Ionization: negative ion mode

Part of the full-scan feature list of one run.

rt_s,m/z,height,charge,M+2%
1031,627.453,5.5e1,-,-
1031,1005.773,4.9e1,-,-
1031,1157.859,4.1e1,-,-
1031,899.690,3.9e1,-,-
1031,885.678,3.8e1,-,-
1031,574.448,3.4e1,-,-
1031,1295.948,3.1e1,-,-
1031,978.760,2.7e1,-,-
1032,1239.922,5.9e1,1,-
1032,1079.798,4.8e1,-,-
1032,775.588,3.5e1,-,-
1032,1001.817,3.2e1,-,-
1032,725.537,3.2e1,-,-
1032,1027.813,2.9e1,-,-
1032,713.208,2.4e1,-,-
1032,1128.862,2.3e1,-,-
1032,614.441,2.1e1,-,-
1032,938.749,1.7e1,-,-
1032,1063.803,6.7e1,-,-
1032,1239.901,6.4e1,-,-
1032,1198.929,5.1e1,-,-
1032,1162.893,5.0e1,-,-
1032,936.603,4.5e1,-,-
1032,923.732,3.7e1,-,-
1032,136.895,3.0e1,-,-
1032,998.784,3.0e1,-,-
1032,1102.850,2.9e1,-,-
1032,1049.541,2.6e1,-,-
1032,1171.827,2.6e1,-,-
1032,642.443,2.4e1,-,-
1033,986.816,7.1e1,-,-
1033,941.748,3.3e1,-,-
1033,1045.807,2.3e1,-,-
1033,806.629,7.2e1,1,-
1033,913.690,4.7e1,-,-
1033,909.736,4.4e1,-,-
1033,1353.032,3.8e1,-,-
1033,1253.916,3.7e1,-,-
1033,764.592,3.3e1,-,-
1033,904.712,3.1e1,-,-
1033,1213.904,3.0e1,-,-
1033,846.633,2.4e1,-,-
1034,1157.841,4.5e1,-,-
1034,1065.778,4.4e1,-,-
1034,1178.864,3.7e1,-,-
1034,1116.855,3.1e1,-,-
1034,1023.787,2.3e1,-,-
1034,903.682,6.2e1,-,-
1034,916.699,6.1e1,-,-
1034,1441.037,5.6e1,-,-
1034,1000.830,4.8e1,-,-
1034,1057.803,3.8e1,-,-
1034,943.744,3.5e1,-,-
1034,815.622,3.1e1,-,-
1034,1210.869,3.0e1,-,-
1034,895.708,2.7e1,-,-
1034,695.535,2.4e1,-,-
1034,896.725,2.0e1,-,-
1035,101.935,6.9e1,-,-
1035,1065.795,4.8e1,-,-
1035,136.898,3.7e1,-,-
1035,1227.930,2.8e1,-,-
1035,957.745,2.2e1,-,-
1035,486.291,1.6e1,-,-
1035,113.930,6.5e1,-,-
1035,1132.842,5.0e1,-,-
1035,1156.851,4.7e1,-,-
1035,1055.774,3.6e1,-,-
1035,1158.865,3.5e1,-,-
1035,925.713,3.3e1,-,-
1035,705.482,2.7e1,-,-
1035,1298.958,2.4e1,-,-
1035,955.743,2.4e1,-,-
1035,958.731,2.2e1,-,-
1035,681.523,2.0e1,-,-
1036,1161.891,5.3e1,-,-
1036,1005.793,3.8e1,-,-
1036,910.747,3.6e1,-,-
1036,925.234,3.0e1,-,-
1036,482.344,2.9e1,-,-
1036,1164.879,2.7e1,-,-
1036,123.903,1.5e1,-,-
1036,438.354,4.2e1,-,-
1036,1142.842,3.7e1,-,-
1036,1281.938,3.4e1,-,-
1036,1180.867,2.2e1,-,-
1037,1145.857,4.6e1,-,-
1037,711.514,4.4e1,-,-
1037,1139.829,3.7e1,-,-
1037,977.762,2.9e1,-,-
1037,914.716,2.5e1,-,-
1037,558.425,2.1e1,-,-
1037,988.789,2.0e1,-,-
1037,685.520,6.1e1,-,-
1037,953.779,4.3e1,-,-
1037,1071.802,3.6e1,-,-
1037,1183.844,2.4e1,-,-
1038,1123.863,7.1e1,-,-
1038,1079.790,4.7e1,-,-
1038,945.718,3.4e1,-,-
1038,1164.856,3.2e1,-,-
1038,1015.807,2.8e1,-,-
1038,1058.826,2.2e1,-,-
1038,1077.811,5.9e1,-,-
1038,1239.901,5.6e1,-,-
1038,1339.005,3.8e1,-,-
1039,1036.780,4.6e1,-,-
1039,983.782,4.3e1,-,-
1039,832.606,3.7e1,-,-
1039,1167.833,3.4e1,-,-
1039,769.459,6.6e1,1,-
1039,1161.855,5.6e1,-,-
1039,1089.824,4.6e1,-,-
1039,1159.865,3.8e1,-,-
1039,1144.876,3.7e1,-,-
1039,819.564,3.3e1,-,-
1039,713.536,3.2e1,-,-
1039,1062.788,2.7e1,-,-
1039,701.533,2.6e1,-,-
1039,1083.767,2.2e1,-,-
1039,1339.988,2.2e1,-,-
1040,909.523,5.0e1,-,-
1040,997.802,4.6e1,1,-
1040,873.684,3.7e1,-,-
1040,759.622,3.5e1,-,-
1040,917.714,5.7e1,-,-
1040,725.557,5.3e1,-,-
1040,1198.916,5.1e1,-,-
1040,923.717,4.6e1,-,-
1040,615.438,2.9e1,-,-
1040,1154.880,2.8e1,-,-
1040,1039.799,2.8e1,-,-
1040,1052.745,2.5e1,-,-
1041,726.549,3.6e1,-,-
1041,395.267,3.2e1,-,-
1041,994.793,2.8e1,-,-
1041,623.458,2.5e1,-,-
1041,817.558,5.9e1,-,-
1042,1141.853,4.6e1,-,-
1042,485.293,3.9e1,-,-
1042,1057.774,3.9e1,-,-
1042,910.537,2.9e1,-,-
1042,1117.859,7.2e1,-,-
1042,845.626,5.1e1,-,-
1042,764.592,3.7e1,-,-
1042,1051.817,3.4e1,-,-
1042,713.179,2.6e1,-,-
1042,1095.825,2.4e1,-,-
1042,882.702,1.9e1,-,-
1043,993.784,4.5e1,-,-
1043,627.456,4.4e1,-,-
1043,1005.782,4.2e1,1,-
1043,1241.931,3.7e1,-,-
1043,1001.791,3.6e1,-,-
1043,1167.862,3.3e1,-,-
1043,1022.770,2.2e1,-,-
1043,1023.798,2.1e1,-,-
1043,700.504,4.6e1,-,-
1043,987.812,4.4e1,-,-
1043,1352.010,3.5e1,-,-
1043,571.400,3.1e1,-,-
1043,822.630,2.9e1,-,-
1043,1009.800,2.8e1,-,-
1043,1269.921,2.6e1,-,-
1043,768.489,2.3e1,-,-
1044,1011.799,5.7e1,1,-
1044,767.496,5.6e1,-,-
1044,1226.890,4.3e1,-,-
1044,1165.870,4.3e1,-,-
1044,1254.912,4.0e1,-,-
1044,930.684,3.8e1,-,-
1044,1223.841,3.6e1,-,-
1044,925.234,3.6e1,-,-
1044,1062.797,2.9e1,-,-
1044,1072.862,2.1e1,-,-
1044,200.861,7.1e1,-,-
1044,829.623,6.8e1,1,-
1044,1155.850,6.4e1,-,-
1044,700.521,5.5e1,1,-
1044,909.728,5.4e1,-,-
1044,773.586,4.8e1,-,-
1044,1157.859,4.6e1,-,-
1044,136.896,4.3e1,-,-
1044,1209.876,3.2e1,-,-
1044,1008.755,2.8e1,-,-
1044,911.710,2.7e1,-,-
1045,806.625,6.2e1,-,-
1045,847.632,5.0e1,1,-
1045,923.725,5.0e1,-,-
1045,1163.892,4.4e1,-,-
1045,1159.861,3.8e1,-,-
1045,1213.899,3.5e1,-,-
1045,1130.864,3.1e1,-,-
1045,942.744,1.9e1,-,-
1045,1324.954,1.8e1,-,-
1045,968.797,6.0e1,-,-
1045,903.702,5.0e1,-,-
1045,919.693,4.3e1,-,-
1045,1443.056,3.6e1,-,-
1045,995.778,3.4e1,-,-
1045,920.714,2.6e1,-,-
1045,1081.814,2.5e1,-,-
1046,1239.908,6.2e1,1,-
1046,1141.844,4.8e1,-,-
1046,1143.848,4.5e1,-,-
1046,1000.815,4.4e1,-,-
1046,1025.809,2.6e1,-,-
1046,1086.797,2.4e1,-,-
1046,1242.879,2.0e1,-,-
1046,1109.861,5.3e1,-,-
1046,1057.790,3.7e1,-,-
1046,571.389,2.8e1,-,-
1046,1100.800,2.4e1,-,-
1046,797.429,2.2e1,-,-
1046,1045.801,2.1e1,-,-
1046,644.453,2.1e1,-,-
1046,874.647,2.1e1,-,-
1047,687.406,7.3e1,-,-
1047,763.589,6.0e1,-,-
1047,200.865,5.3e1,-,-
1047,953.789,5.2e1,-,-
1047,1175.873,3.9e1,-,-
1047,1014.798,3.6e1,-,-
1047,1058.806,3.1e1,-,-
1047,1021.783,2.5e1,-,-
1047,1132.866,5.3e1,-,-
1047,642.500,4.4e1,-,-
1047,1009.812,2.9e1,-,-
1047,713.195,2.5e1,-,-
1047,1026.805,2.1e1,-,-
1048,1118.854,6.6e1,-,-
1048,889.682,5.3e1,-,-
1048,919.709,4.8e1,-,-
1048,983.811,4.5e1,-,-
1048,1227.897,3.9e1,-,-
1048,781.599,2.7e1,-,-
1048,1353.984,2.6e1,-,-
1048,914.708,2.9e1,-,-
1048,1037.770,2.3e1,-,-
1049,467.345,6.2e1,-,-
1049,1178.855,2.8e1,-,-
1050,1197.926,6.6e1,-,-
1050,468.336,2.0e1,-,-
1050,1280.905,1.7e1,-,-
1050,1050.806,7.3e1,-,-
1050,1103.864,6.2e1,-,-
1050,775.552,6.0e1,-,-
1050,601.343,5.4e1,-,-
1050,846.633,4.5e1,-,-
1050,750.477,3.9e1,-,-
1050,765.381,3.6e1,-,-
1050,920.701,3.3e1,-,-
1050,1022.775,2.1e1,-,-
1051,1094.833,4.1e1,-,-
1051,1057.806,3.9e1,-,-
1051,943.715,3.9e1,-,-
1051,1146.878,3.4e1,-,-
1051,1171.868,2.8e1,-,-
1051,712.530,2.6e1,-,-
1051,1168.845,2.5e1,-,-
1051,1210.913,2.3e1,-,-
1051,753.448,5.8e1,-,-
1051,1138.849,4.7e1,-,-
1051,759.620,3.3e1,-,-
1051,1224.890,2.9e1,-,-
1051,984.810,2.9e1,-,-
1051,1354.023,2.6e1,-,-
1052,1179.866,5.5e1,1,59
1052,711.514,5.4e1,-,-
1052,919.689,5.3e1,-,-
1052,1051.789,5.2e1,-,-
1052,890.674,3.2e1,-,-
1052,1281.933,2.8e1,-,-
1052,1221.849,1.7e1,-,-
1052,1131.861,6.1e1,-,-
1052,953.799,4.4e1,-,-
1052,994.789,3.2e1,-,-
1052,1154.861,3.0e1,-,-
1052,1268.908,2.5e1,-,-
1052,1228.855,2.2e1,-,-
1052,586.410,2.0e1,-,-
1053,763.578,4.7e1,1,-
1053,807.639,3.2e1,-,-
1053,1166.845,2.9e1,-,-
1053,1183.851,2.7e1,-,-
1053,1021.757,2.3e1,-,-
1053,712.519,4.0e1,-,-
1053,793.521,3.7e1,-,-
1053,1241.900,3.5e1,-,-
1053,199.854,3.1e1,-,-
1053,912.742,2.8e1,-,-
1053,1006.758,2.6e1,-,-
1053,1015.812,2.3e1,-,-
1054,1137.879,7.0e1,-,-
1054,200.866,5.5e1,-,-
1054,909.741,3.7e1,1,-
1054,1338.994,3.7e1,-,-
1054,1233.834,2.9e1,-,-
1054,1176.858,2.8e1,-,-
1054,1060.797,2.6e1,-,-
1054,777.591,2.5e1,-,-
1054,1117.845,7.1e1,-,-
1054,437.351,6.7e1,-,-
1054,1240.921,5.4e1,-,-
1054,1115.830,4.6e1,1,-
1054,1153.855,3.6e1,-,-
1054,136.894,3.2e1,-,-
1054,395.274,3.1e1,-,-
1054,983.599,3.0e1,-,-
1054,1353.015,2.8e1,-,-
1054,1237.858,2.1e1,-,-
1054,125.934,1.9e1,-,-
1055,1007.786,3.8e1,-,-
1055,1227.893,3.5e1,-,-
1055,873.690,3.5e1,-,-
1055,1164.859,3.4e1,-,-
1055,982.795,5.7e1,-,-
1055,997.800,5.1e1,1,-
1055,1175.886,4.4e1,-,-
1055,1067.759,3.7e1,-,-
1055,1019.787,3.4e1,-,-
1055,799.603,3.2e1,-,-
1055,1061.824,2.8e1,-,-
1055,1283.968,2.2e1,-,-
1056,123.908,7.4e1,-,-
1056,212.843,5.9e1,-,-
1056,1138.848,3.4e1,-,-
1056,1021.771,3.2e1,-,-
1056,1000.822,5.9e1,1,-
1056,1055.768,5.8e1,-,-
1056,1156.852,5.3e1,-,-
1056,1132.871,5.3e1,-,-
1056,1079.786,4.5e1,-,-
1056,294.808,4.3e1,-,-
1056,480.332,4.0e1,-,-
1056,132.935,3.7e1,-,-
1056,574.452,3.4e1,-,-
1056,954.766,3.2e1,-,-
1056,923.741,3.0e1,-,-
1057,125.907,5.9e1,-,-
1057,953.802,5.1e1,-,-
1057,1070.794,5.0e1,-,-
1057,981.605,4.4e1,-,-
1057,130.936,4.3e1,-,-
1057,1128.845,4.2e1,-,-
1057,1124.870,3.5e1,-,-
1057,712.526,3.2e1,-,-
1057,1181.867,2.5e1,-,-
1057,806.632,6.7e1,-,-
1057,691.483,6.4e1,-,-
1057,993.775,4.4e1,-,-
1057,910.737,3.9e1,-,-
1057,1153.871,3.5e1,-,-
1057,223.804,3.4e1,-,-
1057,216.838,3.3e1,-,-
1057,687.551,2.9e1,-,-
1057,125.932,2.8e1,-,-
1057,1255.936,2.2e1,-,-
1057,325.195,2.1e1,-,-
1058,1089.844,4.4e1,-,-
1058,467.339,3.7e1,-,-
1058,1012.814,3.1e1,-,-
1058,1181.833,2.7e1,-,-
1058,1086.828,2.5e1,-,-
1058,815.609,2.2e1,-,-
1058,890.696,2.1e1,-,-
1058,1058.800,3.6e1,-,-
1058,1167.855,3.2e1,-,-
1058,911.721,3.1e1,-,-
1058,223.809,3.1e1,-,-
1059,713.527,6.5e1,-,-
1059,1211.903,5.5e1,-,-
1059,817.570,4.7e1,-,-
1059,1054.758,4.1e1,-,-
1059,807.626,3.8e1,-,-
1059,818.561,3.4e1,-,-
1059,968.810,7.3e1,-,-
1059,763.589,6.9e1,-,-
1059,983.791,5.6e1,-,-
1059,1078.797,4.6e1,-,-
1059,993.758,3.4e1,-,-
1059,1025.800,3.1e1,-,-
1059,574.442,3.1e1,-,-
1059,925.243,2.7e1,-,-
1059,1247.856,1.8e1,-,-
1060,889.676,5.5e1,-,-
1060,764.602,3.7e1,-,-
1060,1443.056,2.9e1,-,-
1060,1131.844,6.6e1,-,-
1060,987.818,5.6e1,-,-
1060,1150.881,5.6e1,-,-
1060,1233.823,5.3e1,-,-
1060,1057.804,5.0e1,-,-
1060,923.706,4.5e1,-,-
1060,1077.835,4.4e1,-,-
1060,1087.818,4.1e1,-,-
1060,900.680,4.1e1,-,-
1060,1223.894,3.9e1,-,-
1060,799.606,2.6e1,-,-
1060,941.751,2.5e1,-,-
